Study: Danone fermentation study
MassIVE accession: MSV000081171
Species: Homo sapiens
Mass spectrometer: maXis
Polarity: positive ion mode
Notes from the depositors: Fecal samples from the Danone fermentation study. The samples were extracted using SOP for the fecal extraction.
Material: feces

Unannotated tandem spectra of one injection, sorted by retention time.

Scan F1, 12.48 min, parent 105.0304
<peaks>
(105.0330,999)
(95.0483,155)
(77.0364,117)
</peaks>

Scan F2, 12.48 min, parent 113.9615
<peaks>
(113.9638,999)
(108.9570,283)
(108.9417,82)
(100.9425,201)
(90.9468,791)
</peaks>

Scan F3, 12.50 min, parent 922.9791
<peaks>
(790.9894,178)
(789.9903,999)
(677.9784,596)
(565.9612,403)
(545.9542,158)
(453.9494,137)
(451.9493,129)
(341.9360,159)
(321.9275,308)
(247.9332,223)
</peaks>

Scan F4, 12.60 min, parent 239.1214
<peaks>
(226.0110,105)
(216.0251,87)
(211.9347,72)
(189.9239,61)
(188.9168,72)
(188.8854,59)
(164.0780,85)
(163.0732,999)
(117.0900,102)
(105.0316,297)
</peaks>

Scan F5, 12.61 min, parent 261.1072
<peaks>
(261.1096,999)
(226.0995,48)
(200.9269,48)
(197.0115,32)
(194.9202,56)
(173.8734,44)
(163.0265,44)
(105.0312,36)
(83.0479,52)
</peaks>

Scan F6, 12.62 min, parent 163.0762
<peaks>
(163.0748,999)
(146.9661,30)
(139.9863,69)
(117.9806,31)
(105.0322,636)
(105.0032,32)
(85.0605,34)
</peaks>

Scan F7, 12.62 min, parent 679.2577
<peaks>
(637.5615,43)
(604.8747,58)
(586.9456,62)
(366.1401,289)
(365.1367,999)
(365.0847,94)
(365.0620,73)
(338.1076,187)
(337.1055,466)
(281.1470,51)
</peaks>

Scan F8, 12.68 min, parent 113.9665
<peaks>
(108.9588,342)
(108.0129,65)
(100.0227,79)
(97.0611,67)
(90.9474,999)
</peaks>

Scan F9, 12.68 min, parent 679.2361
<peaks>
(467.0308,41)
(366.1442,164)
(365.1365,999)
(337.1042,376)
(150.0681,42)
</peaks>

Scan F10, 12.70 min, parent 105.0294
<peaks>
(95.0469,999)
(91.9538,257)
</peaks>

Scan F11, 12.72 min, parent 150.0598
<peaks>
(150.0621,999)
(146.0356,100)
(146.0095,100)
(123.1021,56)
(106.0332,69)
(105.0314,993)
(100.0219,78)
(96.9875,106)
(95.0479,137)
(89.0587,159)
</peaks>

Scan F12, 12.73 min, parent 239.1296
<peaks>
(215.9663,82)
(203.9001,74)
(192.0210,85)
(188.8907,72)
(164.0795,200)
(163.0737,999)
(160.9417,134)
(118.0960,77)
(117.0932,211)
(105.0322,516)
</peaks>
